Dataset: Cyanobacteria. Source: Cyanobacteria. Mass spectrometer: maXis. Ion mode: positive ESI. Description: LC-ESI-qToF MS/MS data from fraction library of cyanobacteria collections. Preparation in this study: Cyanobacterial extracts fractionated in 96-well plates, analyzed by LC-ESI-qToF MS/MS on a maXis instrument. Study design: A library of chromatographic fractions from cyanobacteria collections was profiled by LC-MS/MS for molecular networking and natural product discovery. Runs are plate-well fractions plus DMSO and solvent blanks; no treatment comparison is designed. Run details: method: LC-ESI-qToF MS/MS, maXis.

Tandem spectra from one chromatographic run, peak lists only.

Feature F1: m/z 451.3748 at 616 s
228.958 | 8 / 234.136 | 6 /
264.027 | 7 / 331.198 | 9 /
333.237 | 6 / 336.234 | 7 /
338.262 | 7 / 363.066 | 7 /
364.755 | 7 / 381.303 | 11 /
382.299 | 12 / 413.259 | 10 /
442.302 | 7 / 451.375 | 100

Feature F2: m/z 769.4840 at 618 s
158.966 | 7 / 226.950 | 13 /
313.263 | 4 / 362.918 | 6 /
430.908 | 8 / 491.261 | 19 /
492.270 | 10 / 498.905 | 7 /
519.300 | 9 / 566.883 | 6 /
587.460 | 6 / 766.504 | 4 /
767.609 | 6 / 769.486 | 100

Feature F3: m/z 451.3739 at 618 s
131.966 | 7 / 133.986 | 7 /
158.050 | 5 / 324.201 | 6 /
381.299 | 14 / 382.299 | 6 /
413.261 | 13 / 413.312 | 9 /
417.363 | 5 / 437.423 | 10 /
448.764 | 6 / 449.240 | 7 /
449.734 | 8 / 451.377 | 100

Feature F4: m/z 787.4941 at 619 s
95.087 | 10 / 185.045 | 13 /
226.960 | 15 / 313.175 | 13 /
320.884 | 10 / 352.227 | 11 /
497.303 | 55 / 531.271 | 16 /
583.899 | 10 / 783.534 | 17 /
784.513 | 17 / 785.530 | 11 /
785.597 | 10 / 787.496 | 100

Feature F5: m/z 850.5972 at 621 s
158.957 | 15 / 217.163 | 13 /
243.207 | 16 / 265.199 | 13 /
286.185 | 17 / 352.229 | 67 /
370.240 | 100 / 372.241 | 28 /
421.347 | 24 / 578.841 | 16 /
782.832 | 14 / 807.994 | 17 /
809.011 | 13 / 850.603 | 41

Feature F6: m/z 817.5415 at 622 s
97.040 | 9 / 158.962 | 12 /
226.951 | 14 / 424.240 | 11 /
497.304 | 24 / 498.310 | 16 /
517.282 | 23 / 518.280 | 9 /
561.306 | 13 / 562.309 | 8 /
672.426 | 8 / 785.530 | 8 /
815.518 | 25 / 817.541 | 100

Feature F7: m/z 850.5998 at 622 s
145.100 | 16 / 226.952 | 28 /
227.953 | 16 / 286.182 | 32 /
352.230 | 73 / 353.238 | 15 /
370.239 | 100 / 371.244 | 34 /
372.242 | 21 / 421.349 | 17 /
808.004 | 20 / 847.549 | 15 /
848.532 | 14 / 850.595 | 31

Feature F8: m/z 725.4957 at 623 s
226.954 | 1 / 320.865 | 1 /
350.274 | 1 / 487.306 | 1 /
524.840 | 1 / 527.374 | 1 /
685.420 | 1 / 707.482 | 1 /
708.494 | 1 / 721.504 | 1 /
721.536 | 1 / 722.497 | 1 /
723.496 | 1 / 725.496 | 100

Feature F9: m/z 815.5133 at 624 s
127.041 | 37 / 313.270 | 28 /
333.242 | 22 / 341.289 | 20 /
475.333 | 27 / 497.309 | 47 /
498.313 | 29 / 499.313 | 37 /
517.277 | 100 / 518.292 | 38 /
543.292 | 58 / 544.297 | 40 /
561.302 | 21 / 811.538 | 21

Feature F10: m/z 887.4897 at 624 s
158.964 | 16 / 226.954 | 18 /
257.199 | 10 / 351.293 | 10 /
517.270 | 15 / 817.483 | 13 /
817.534 | 24 / 818.545 | 23 /
819.500 | 100 / 820.500 | 42 /
821.502 | 20 / 884.490 | 12 /
884.579 | 11 / 885.590 | 14

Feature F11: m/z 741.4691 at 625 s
188.900 | 9 / 192.103 | 10 /
226.948 | 15 / 255.132 | 8 /
280.185 | 10 / 311.929 | 9 /
395.304 | 8 / 400.167 | 8 /
441.700 | 9 / 536.789 | 9 /
615.414 | 10 / 739.519 | 11 /
739.582 | 18 / 741.472 | 100

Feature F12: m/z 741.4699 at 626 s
197.123 | 8 / 226.950 | 13 /
265.170 | 8 / 376.233 | 8 /
402.379 | 8 / 475.359 | 8 /
505.124 | 8 / 556.814 | 8 /
661.959 | 8 / 738.540 | 12 /
739.164 | 9 / 739.523 | 10 /
739.592 | 11 / 741.467 | 100

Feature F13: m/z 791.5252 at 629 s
145.049 | 13 / 226.951 | 11 /
313.268 | 9 / 315.191 | 14 /
430.915 | 15 / 497.303 | 21 /
498.307 | 10 / 533.273 | 9 /
592.818 | 13 / 725.489 | 22 /
726.505 | 10 / 787.502 | 10 /
789.510 | 93 / 791.526 | 100

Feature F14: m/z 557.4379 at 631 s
128.958 | 5 / 142.938 | 11 /
195.102 | 4 / 300.286 | 5 /
328.851 | 5 / 400.696 | 5 /
424.232 | 5 / 424.284 | 5 /
493.211 | 5 / 511.388 | 5 /
554.375 | 5 / 555.402 | 8 /
555.540 | 5 / 557.435 | 100

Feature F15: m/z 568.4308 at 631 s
158.961 | 20 / 213.021 | 8 /
226.952 | 51 / 294.937 | 13 /
362.925 | 22 / 414.936 | 9 /
430.911 | 13 / 499.908 | 9 /
524.310 | 9 / 525.291 | 15 /
566.342 | 9 / 566.462 | 18 /
566.520 | 13 / 568.433 | 100

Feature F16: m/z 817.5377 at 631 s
226.957 | 14 / 334.223 | 10 /
387.124 | 10 / 452.229 | 11 /
497.310 | 29 / 517.273 | 15 /
543.283 | 11 / 683.532 | 9 /
696.813 | 9 / 735.451 | 10 /
813.514 | 11 / 814.568 | 10 /
815.553 | 26 / 817.537 | 100

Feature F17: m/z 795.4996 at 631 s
188.145 | 17 / 249.115 | 10 /
381.272 | 10 / 457.323 | 10 /
457.363 | 10 / 497.357 | 11 /
498.321 | 12 / 659.260 | 16 /
726.538 | 11 / 791.519 | 38 /
792.536 | 16 / 792.616 | 10 /
793.536 | 24 / 795.506 | 100

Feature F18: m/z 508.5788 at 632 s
95.085 | 4 / 142.937 | 8 /
186.889 | 4 / 222.228 | 5 /
226.949 | 7 / 240.733 | 5 /
248.236 | 5 / 252.272 | 5 /
307.796 | 5 / 371.162 | 5 /
396.266 | 5 / 487.798 | 5 /
491.370 | 4 / 508.580 | 100

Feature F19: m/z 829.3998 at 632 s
165.113 | 13 / 363.068 | 26 /
388.074 | 20 / 487.141 | 16 /
551.106 | 100 / 552.105 | 22 /
553.109 | 19 / 667.403 | 16 /
730.338 | 14 / 825.586 | 14 /
825.949 | 16 / 825.999 | 15 /
827.609 | 13 / 829.401 | 81

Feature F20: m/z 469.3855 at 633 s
116.056 | 3 / 209.103 | 2 /
268.092 | 2 / 305.131 | 3 /
352.222 | 2 / 385.231 | 2 /
424.195 | 2 / 444.016 | 2 /
466.537 | 36 / 466.832 | 2 /
467.286 | 4 / 467.538 | 30 /
467.800 | 2 / 469.385 | 100

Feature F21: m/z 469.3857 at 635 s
242.282 | 1 / 253.086 | 1 /
301.170 | 1 / 309.174 | 1 /
312.870 | 1 / 350.178 | 1 /
373.874 | 1 / 465.276 | 1 /
466.318 | 1 / 466.533 | 15 /
467.287 | 1 / 467.536 | 13 /
467.784 | 1 / 469.386 | 100

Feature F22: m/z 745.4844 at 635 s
141.123 | 10 / 154.044 | 11 /
262.106 | 10 / 376.279 | 20 /
493.279 | 14 / 495.566 | 10 /
522.594 | 19 / 531.893 | 11 /
577.475 | 10 / 709.384 | 23 /
742.465 | 13 / 743.332 | 11 /
743.502 | 34 / 745.486 | 100

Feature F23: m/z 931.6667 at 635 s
142.937 | 10 / 145.107 | 10 /
252.886 | 10 / 310.154 | 9 /
383.881 | 11 / 447.392 | 17 /
480.553 | 9 / 504.865 | 15 /
561.276 | 11 / 645.381 | 9 /
795.511 | 10 / 928.585 | 13 /
928.641 | 14 / 931.667 | 100

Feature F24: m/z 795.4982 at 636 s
226.948 | 21 / 232.913 | 15 /
368.888 | 13 / 388.857 | 16 /
493.277 | 26 / 498.311 | 12 /
524.834 | 13 / 592.809 | 14 /
660.793 | 12 / 727.527 | 16 /
791.522 | 21 / 792.519 | 16 /
793.534 | 17 / 795.500 | 100

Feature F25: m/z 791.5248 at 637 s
184.889 | 16 / 232.906 | 20 /
277.841 | 21 / 452.253 | 16 /
493.284 | 28 / 497.302 | 30 /
498.316 | 15 / 519.289 | 20 /
533.281 | 18 / 543.295 | 36 /
777.556 | 15 / 788.514 | 21 /
789.513 | 77 / 791.528 | 100

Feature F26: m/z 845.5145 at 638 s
65.883 | 7 / 121.101 | 6 /
203.053 | 5 / 362.928 | 6 /
461.271 | 5 / 537.702 | 5 /
543.292 | 57 / 543.357 | 5 /
544.293 | 15 / 545.303 | 11 /
808.002 | 7 / 815.558 | 5 /
842.537 | 6 / 845.515 | 100

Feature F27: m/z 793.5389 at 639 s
226.949 | 27 / 232.906 | 19 /
286.191 | 9 / 493.276 | 11 /
497.302 | 24 / 498.317 | 25 /
537.298 | 12 / 543.300 | 13 /
725.504 | 10 / 789.513 | 15 /
790.518 | 29 / 791.525 | 25 /
791.596 | 12 / 793.542 | 100

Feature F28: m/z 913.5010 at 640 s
165.090 | 12 / 204.114 | 11 /
226.951 | 31 / 235.258 | 12 /
489.281 | 11 / 522.602 | 14 /
543.515 | 14 / 658.420 | 16 /
779.789 | 11 / 845.521 | 100 /
846.526 | 49 / 846.607 | 11 /
847.533 | 20 / 867.473 | 11

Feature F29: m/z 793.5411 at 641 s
164.919 | 8 / 205.154 | 5 /
313.268 | 7 / 319.217 | 5 /
376.260 | 6 / 453.854 | 5 /
475.339 | 5 / 497.309 | 27 /
498.313 | 12 / 537.302 | 6 /
538.308 | 7 / 791.519 | 12 /
791.620 | 7 / 793.542 | 100

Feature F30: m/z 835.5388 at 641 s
226.949 | 45 / 352.229 | 100 /
353.228 | 38 / 354.242 | 14 /
430.910 | 16 / 448.304 | 16 /
460.331 | 22 / 494.563 | 47 /
495.566 | 33 / 566.884 | 20 /
634.875 | 26 / 733.466 | 14 /
833.604 | 15 / 835.548 | 44
